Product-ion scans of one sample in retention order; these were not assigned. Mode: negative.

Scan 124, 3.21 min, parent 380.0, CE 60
373.5  560
190.6  472
145.9  493
145.9  971
145.9  397
115.3  601
115.3  1000
115.3  526
115.2  372
108.0  310
106.1  321
105.7  824
104.2  348
101.3  449
101.3  462
100.0  377
96.9  299
93.4  479
93.4  769
93.4  386
77.2  470
77.2  657
77.2  365
66.0  425

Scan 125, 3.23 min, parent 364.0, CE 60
190.6  504
145.9  935
115.3  1000
108.0  456
105.7  833
101.3  631
100.0  395
93.4  724
77.2  740
66.0  423

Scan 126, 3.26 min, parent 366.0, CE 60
349.2  682
307.1  1000
145.9  802
115.3  583
115.3  959
108.0  463
105.7  776
101.3  607
100.0  468
96.9  440
93.4  669
77.2  623
66.0  478

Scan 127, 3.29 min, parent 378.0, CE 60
376.3  1000
373.5  437
193.1  311
190.6  360
169.0  319
145.9  478
145.9  734
145.9  450
115.3  589
115.3  748
115.3  423
108.0  298
105.7  384
105.7  690
105.7  350
101.3  352
101.3  346
100.0  362
93.4  426
93.4  477
93.4  392
86.3  318
77.2  421
77.2  506
66.0  387

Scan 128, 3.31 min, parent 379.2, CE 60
379.2  1000
373.6  435
193.1  809
175.0  788
145.9  678
115.3  623
115.3  727
115.3  404
106.1  397
105.7  648
101.3  401
100.0  484
93.4  502
77.2  520
66.0  490

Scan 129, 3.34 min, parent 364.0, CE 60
205.0  446
190.6  463
145.9  565
145.9  886
115.3  744
115.3  1000
108.0  432
105.7  880
101.3  593
100.0  417
93.4  695
93.4  816
77.2  748
66.0  492

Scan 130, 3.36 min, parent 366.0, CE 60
349.2  577
307.1  1000
291.1  565
247.1  362
190.6  424
158.0  401
145.9  835
145.9  465
115.3  589
115.3  791
115.3  603
115.2  379
105.7  345
105.7  663
105.7  364
101.3  339
100.0  297
93.4  460
93.4  634
93.4  470
86.3  316
77.2  493
77.2  586
77.2  526
66.0  345

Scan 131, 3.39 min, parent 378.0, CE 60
376.3  393
373.5  216
321.1  436
311.1  1000
253.1  871
221.1  313
175.0  655
169.0  503
145.9  247
145.9  225
145.9  390
141.1  214
121.0  241
115.3  299
115.3  294
115.3  391
115.3  276
105.7  423
105.7  220
101.3  262
93.4  268
93.4  310
93.4  247
77.2  257
77.2  325
77.2  278
66.0  243

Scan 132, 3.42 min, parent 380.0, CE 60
321.1  237
313.1  228
312.1  135
311.2  161
311.1  1000
253.1  875
221.1  365
177.1  180
175.0  410
145.9  146
145.9  199
145.9  120
121.0  146
115.3  131
115.3  157
115.3  199
115.3  138
105.7  210
105.7  120
103.0  193
100.0  137
93.4  123
93.4  114
93.4  123
77.2  118
77.2  126
66.0  122

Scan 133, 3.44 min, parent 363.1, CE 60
363.1  1000
319.1  269
294.2  383
269.1  273
237.1  665
236.1  260
222.2  489
205.0  239
190.6  169
145.9  363
145.9  206
115.3  208
115.3  361
115.3  237
105.7  188
105.7  352
101.4  167
101.3  223
93.4  170
93.4  261
93.4  206
77.2  229
77.2  191

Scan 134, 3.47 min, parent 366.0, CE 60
364.2  486
349.2  558
307.1  1000
297.1  859
291.1  934
288.2  425
265.1  423
265.1  315
247.1  747
221.1  335
221.1  346
146.0  323
145.9  546
115.3  427
115.3  598
115.3  420
105.7  583
101.4  290
97.0  342
93.4  325
93.4  445
93.4  294
77.2  367
77.2  423
77.2  287

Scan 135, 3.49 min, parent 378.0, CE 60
376.2  216
376.2  361
373.6  261
311.2  216
311.1  732
277.1  204
253.1  511
221.1  279
190.6  214
175.0  1000
169.0  334
146.0  272
145.9  418
145.9  279
115.3  362
115.3  477
115.3  318
105.7  227
105.7  393
101.4  288
101.3  282
93.4  301
93.4  356
93.4  271
77.2  337
77.2  306
77.2  301
66.0  229

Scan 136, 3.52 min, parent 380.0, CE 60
373.5  124
311.2  209
311.1  287
277.1  96
253.1  284
221.1  148
190.6  95
175.0  1000
145.9  114
145.9  183
145.9  106
115.3  146
115.3  178
115.3  156
108.0  100
105.7  191
105.7  101
101.4  121
101.3  104
100.0  94
93.4  131
93.4  135
93.4  118
77.2  123
77.2  105
77.2  146
66.0  100

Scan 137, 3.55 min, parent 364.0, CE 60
364.2  760
349.2  524
307.1  1000
297.1  511
297.1  393
205.0  377
159.0  508
146.0  302
145.9  296
145.9  543
145.9  395
115.3  384
115.3  308
115.3  517
115.3  400
105.7  509
101.4  306
101.3  327
100.0  291
93.4  327
93.4  353
93.4  329
79.0  296
77.2  343
77.2  302
66.0  305

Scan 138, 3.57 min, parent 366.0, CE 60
366.2  139
364.2  325
349.2  331
322.2  323
307.1  513
297.2  252
289.2  153
288.2  1000
244.2  643
235.2  178
201.2  336
193.1  227
145.9  276
145.9  168
120.0  482
115.3  171
115.3  271
115.3  194
105.7  229
101.3  160
93.4  178
79.0  146
77.2  161
77.2  143

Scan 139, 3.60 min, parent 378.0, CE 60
376.3  50
373.6  77
311.2  149
277.1  56
242.9  54
190.6  59
175.0  1000
169.0  66
145.9  57
145.9  131
145.9  75
115.3  97
115.3  124
115.3  67
115.3  85
105.7  116
101.4  70
101.3  75
100.0  54
93.4  78
93.4  94
93.4  66
86.3  56
77.2  73
77.2  79
77.2  63
66.0  53

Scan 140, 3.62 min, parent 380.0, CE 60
373.5  72
311.2  155
277.1  72
190.6  58
177.1  53
175.0  1000
145.9  127
145.9  74
115.3  63
115.3  128
115.3  89
105.7  104
101.3  54
101.3  80
100.0  51
93.4  93
93.4  68
77.2  56
77.2  77
77.2  61
77.2  76
66.0  58

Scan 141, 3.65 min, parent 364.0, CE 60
364.2  684
349.2  600
307.1  1000
297.2  493
205.0  342
159.0  609
145.9  287
145.9  422
145.9  266
115.3  376
115.3  484
115.3  323
105.7  243
105.7  454
105.7  257
101.4  257
101.3  288
93.4  289
93.4  379
93.4  282
79.0  286
77.2  366
77.2  323
77.2  286
66.0  214

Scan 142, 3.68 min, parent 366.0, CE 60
366.2  258
364.2  549
349.2  645
319.2  334
307.1  1000
297.2  558
289.1  188
288.2  433
279.1  192
244.2  246
145.9  343
120.0  650
115.3  240
115.3  366
115.3  224
115.3  270
105.7  253
105.7  306
101.3  254
93.4  208
93.4  263
79.0  270
77.2  206
77.2  195
77.2  208
66.0  192

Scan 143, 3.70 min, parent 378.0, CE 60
378.2  120
376.2  131
341.2  141
311.2  362
289.1  567
277.1  145
267.1  344
245.1  243
223.1  247
175.0  1000
169.0  260
145.9  140
145.9  183
115.3  135
115.3  151
115.3  178
115.3  142
115.3  139
108.0  126
105.7  180
101.3  123
101.3  148
100.0  122
93.4  130
77.2  143
77.2  138
66.0  131

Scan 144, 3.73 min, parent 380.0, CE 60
378.2  137
378.2  130
373.5  148
311.2  423
289.1  625
277.1  262
267.1  312
245.1  202
223.1  236
193.1  147
190.6  131
175.0  1000
145.9  257
145.9  128
120.0  300
115.3  167
115.3  271
115.3  150
105.7  200
101.3  113
101.3  158
100.0  111
93.4  136
93.4  199
93.4  146
77.2  126
77.2  164
77.2  141

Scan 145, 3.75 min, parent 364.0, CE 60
364.2  748
349.2  600
307.1  1000
297.2  504
289.1  462
267.1  197
245.1  144
205.0  180
161.0  246
159.0  351
145.9  237
145.9  176
145.9  157
115.3  164
115.3  266
115.3  157
115.3  140
113.0  141
105.7  216
100.0  139
93.4  177
79.0  346
77.2  166
77.2  172
66.0  158

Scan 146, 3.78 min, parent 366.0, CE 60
366.2  243
364.2  664
349.2  531
319.2  129
307.1  1000
297.2  452
289.1  157
288.2  117
279.1  147
267.1  117
190.6  122
163.0  166
161.0  123
145.9  133
145.9  254
145.9  143
120.0  131
115.3  153
115.3  150
115.3  242
115.3  162
105.7  189
101.3  127
93.4  177
79.0  336
77.2  124
77.2  123
66.0  117

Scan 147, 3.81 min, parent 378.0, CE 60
378.2  130
376.2  84
373.5  90
311.2  397
289.1  175
277.1  84
267.1  103
190.6  80
175.0  1000
169.0  261
145.9  92
145.9  163
145.9  101
115.3  130
115.3  180
115.3  110
105.7  150
101.3  77
101.3  109
100.0  79
93.4  94
93.4  119
93.4  79
86.3  69
79.0  88
77.2  107
77.2  107
77.2  94

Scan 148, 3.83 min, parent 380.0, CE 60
378.2  124
373.5  73
312.2  62
311.2  367
289.1  90
277.1  88
267.1  54
233.1  71
175.0  1000
145.9  87
145.9  135
145.9  72
115.3  107
115.3  135
115.3  83
105.7  67
105.7  128
101.3  61
101.3  66
93.4  89
93.4  92
93.4  68
86.3  56
79.0  79
77.2  101
77.2  83
77.2  64
66.0  57

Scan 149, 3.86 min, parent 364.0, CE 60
364.2  838
349.2  553
307.1  1000
297.2  470
214.1  118
205.0  122
159.0  355
145.9  155
145.9  285
145.9  159
115.3  210
115.3  296
115.3  173
105.7  198
105.7  160
101.3  173
93.4  168
93.4  209
79.0  317
77.2  177
77.2  194
77.2  167

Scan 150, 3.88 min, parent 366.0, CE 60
366.2  253
364.2  758
349.2  505
308.1  110
307.1  1000
297.2  481
145.9  207
115.3  141
115.3  178
115.3  130
105.7  178
103.0  123
101.4  94
100.0  92
93.4  132
93.4  144
79.0  378
77.2  130
77.2  109
66.0  94

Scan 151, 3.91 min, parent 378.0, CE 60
378.2  144
376.2  108
373.5  71
321.1  89
311.2  519
277.1  275
175.0  1000
169.0  232
145.9  73
145.9  130
115.3  97
115.3  134
115.3  89
105.7  112
105.7  66
105.0  63
101.4  64
101.3  72
93.4  63
93.4  89
93.4  61
79.0  152
77.2  110
77.2  63
66.0  71

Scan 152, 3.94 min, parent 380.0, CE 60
378.2  175
373.5  61
321.1  126
312.2  89
311.2  521
277.1  396
233.1  163
175.0  1000
145.9  98
115.3  63
115.3  74
115.3  101
115.3  61
105.7  58
105.7  66
105.7  80
101.3  63
100.0  75
93.4  67
93.4  66
79.0  89
77.2  64
66.0  64

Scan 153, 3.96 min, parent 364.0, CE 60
364.2  917
349.2  589
307.1  1000
297.2  450
277.1  172
214.1  281
159.0  181
145.9  94
145.9  124
115.3  107
115.3  132
115.3  93
105.7  118
105.7  85
101.4  96
93.4  100
79.0  356
77.2  97
77.2  101

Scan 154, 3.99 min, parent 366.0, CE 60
366.2  226
364.2  713
349.2  518
308.1  103
307.1  1000
297.2  319
190.6  58
145.9  108
145.9  70
115.3  86
115.3  101
115.3  84
105.7  103
105.7  73
105.7  58
101.3  60
97.0  70
93.4  80
93.4  70
79.0  338
77.2  68
77.2  64
66.0  61

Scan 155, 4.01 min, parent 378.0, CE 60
378.2  371
376.2  254
373.6  118
311.2  1000
277.1  417
175.0  704
169.0  262
163.0  120
145.9  228
145.9  114
115.3  225
115.3  153
105.7  139
105.7  154
101.4  112
101.3  142
100.0  110
93.4  176
93.4  130
79.0  294
77.2  129
77.2  148
77.2  140

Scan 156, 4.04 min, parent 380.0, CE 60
378.2  381
373.5  81
312.2  146
311.2  1000
277.1  348
233.1  653
175.0  806
145.9  90
145.9  128
145.9  112
115.3  114
115.3  114
115.3  133
115.3  129
115.3  102
105.7  133
105.7  103
101.4  98
93.4  82
93.4  101
93.4  91
93.4  105
79.0  182
77.2  103
77.2  86
77.2  93
66.0  78

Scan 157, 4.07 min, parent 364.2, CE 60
364.2  1000
349.2  590
307.1  922
297.2  484
277.1  189
249.1  67
214.1  276
205.0  70
159.0  110
145.9  112
115.3  69
115.3  113
115.3  70
105.7  95
101.3  64
100.0  60
93.4  73
93.4  75
79.0  342
77.2  63
66.0  60

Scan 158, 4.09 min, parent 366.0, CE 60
366.2  356
364.2  715
350.2  58
349.2  586
308.1  95
307.1  1000
298.2  69
297.2  401
145.9  55
145.9  76
145.9  47
115.3  52
115.3  72
115.3  56
105.7  80
97.0  50
93.4  55
79.0  385
77.2  50
77.2  48

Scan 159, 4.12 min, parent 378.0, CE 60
378.2  436
376.2  228
373.5  84
311.2  1000
277.1  116
241.2  107
190.6  67
175.0  917
169.0  222
163.0  109
145.9  73
145.9  145
145.9  72
115.3  106
115.3  159
115.3  88
105.7  146
101.3  73
93.4  77
93.4  123
79.0  283
77.2  83
77.2  94

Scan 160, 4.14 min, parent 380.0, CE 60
378.2  361
373.6  57
313.2  47
312.2  163
311.2  1000
277.1  110
242.9  51
233.1  100
175.0  910
145.9  65
145.9  90
145.9  66
115.3  80
115.3  50
115.3  55
115.3  87
115.3  69
108.0  46
105.7  52
105.7  101
101.3  47
101.3  50
100.0  49
93.4  53
93.4  53
93.4  59
79.0  175
77.2  54

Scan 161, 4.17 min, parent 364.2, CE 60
364.2  1000
362.1  54
349.2  396
307.1  605
305.2  96
297.2  434
295.2  158
277.1  50
249.1  233
214.1  59
205.1  194
159.0  137
145.9  51
145.9  74
115.3  65
115.3  84
115.3  66
105.7  70
101.3  52
93.4  54
93.4  61
79.0  380
77.2  56
77.2  58

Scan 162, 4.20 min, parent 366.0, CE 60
366.2  305
364.2  818
350.2  52
350.2  52
349.2  560
308.1  81
308.1  73
307.1  1000
298.2  84
297.2  445
145.9  56
115.3  38
115.3  62
105.7  52
101.3  42
97.0  49
93.4  43
79.0  442
77.2  45

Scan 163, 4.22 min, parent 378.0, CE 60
378.2  435
376.2  309
373.6  52
311.2  1000
309.2  53
277.1  97
241.2  200
175.0  734
169.0  240
163.0  172
161.0  112
145.9  63
145.9  82
115.3  56
115.3  71
115.3  72
105.7  63
105.7  69
105.0  62
101.3  51
93.4  54
79.0  351
77.2  55

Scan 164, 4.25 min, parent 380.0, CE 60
380.3  42
378.2  375
373.6  42
312.2  177
311.2  1000
277.1  116
245.0  41
242.9  42
175.0  698
163.0  70
145.9  39
145.9  71
145.9  42
115.3  58
115.3  75
115.3  54
105.7  66
105.7  39
101.4  41
101.3  43
93.4  43
93.4  49
93.4  38
79.0  180
77.2  40
77.2  47
77.2  42
66.0  38

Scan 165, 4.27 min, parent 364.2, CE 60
364.2  1000
362.1  75
349.2  250
307.1  408
297.2  356
249.1  53
205.1  30
159.0  100
145.9  29
145.9  54
145.9  35
115.3  32
115.3  28
115.3  55
115.3  44
105.7  35
101.3  27
101.3  37
100.0  27
93.4  36
93.4  31
92.9  29
79.0  379
77.2  34

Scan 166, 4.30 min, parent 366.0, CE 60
366.2  306
364.2  927
350.2  45
350.2  51
349.2  602
308.1  56
308.1  80
307.1  1000
298.2  71
297.2  458
145.9  26
145.9  43
115.3  30
115.3  43
115.3  27
105.7  40
103.0  29
93.4  29
93.4  32
92.9  25
79.0  499
77.2  27

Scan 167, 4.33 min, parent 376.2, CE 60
376.2  1000
311.2  194
309.2  44
175.0  169
169.0  126
163.0  270
161.0  161
145.9  57
115.3  34
115.3  62
115.3  39
105.7  56
105.0  45
93.4  49
79.0  687
77.2  39
77.2  40

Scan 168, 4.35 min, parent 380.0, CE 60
380.3  41
378.2  393
312.2  174
311.2  1000
277.1  55
243.2  37
175.0  481
163.0  65
145.9  28
145.9  44
145.9  31
115.3  33
115.3  48
115.3  34
105.7  49
105.7  27
101.3  29
93.4  33
93.4  29
79.0  176
77.2  31
77.2  31

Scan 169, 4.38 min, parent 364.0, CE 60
364.2  1000
159.0  15
145.9  8
145.9  11
115.3  11
105.7  11
79.0  377

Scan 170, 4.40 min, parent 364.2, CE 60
364.2  1000
349.2  190
307.2  13
307.1  319
297.2  198
145.9  11
115.3  11
79.0  509

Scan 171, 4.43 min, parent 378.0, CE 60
378.2  732
376.2  538
373.6  50
311.2  1000
309.2  144
277.1  56
175.0  434
169.0  182
163.0  144
161.0  92
145.9  87
115.3  59
115.3  86
105.7  61
105.0  60
101.3  54
93.4  52
93.4  64
79.0  620
77.2  59

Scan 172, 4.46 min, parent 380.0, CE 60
380.3  52
378.2  419
373.5  23
315.3  29
312.2  169
311.2  1000
277.1  34
243.2  26
175.0  401
163.0  22
145.9  21
145.9  31
115.3  23
115.3  33
105.7  31
101.3  21
93.4  23
79.0  207

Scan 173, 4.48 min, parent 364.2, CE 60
364.2  1000
307.2  14
307.1  15
297.2  27
295.2  18
159.0  37
145.9  20
145.9  11
115.3  14
115.3  20
115.3  13
108.0  10
105.7  19
105.7  11
101.3  13
100.0  9
93.4  13
79.0  414
77.2  11
66.0  11

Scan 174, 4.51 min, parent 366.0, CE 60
366.2  1000
364.2  581
350.2  26
349.2  460
308.1  25
308.1  48
307.1  803
297.2  31
297.2  104
145.9  24
115.3  24
105.7  22
101.3  17
93.4  19
79.0  618
77.2  17

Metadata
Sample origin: Homo sapiens
Instrument: Thermo Scientific LTQ Orbitrap XL
Clinical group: sepsis-induced indirect ARDS
Material: serum
Method: S1P LC-MS/MS
Sample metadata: factor: eARDS
Dataset: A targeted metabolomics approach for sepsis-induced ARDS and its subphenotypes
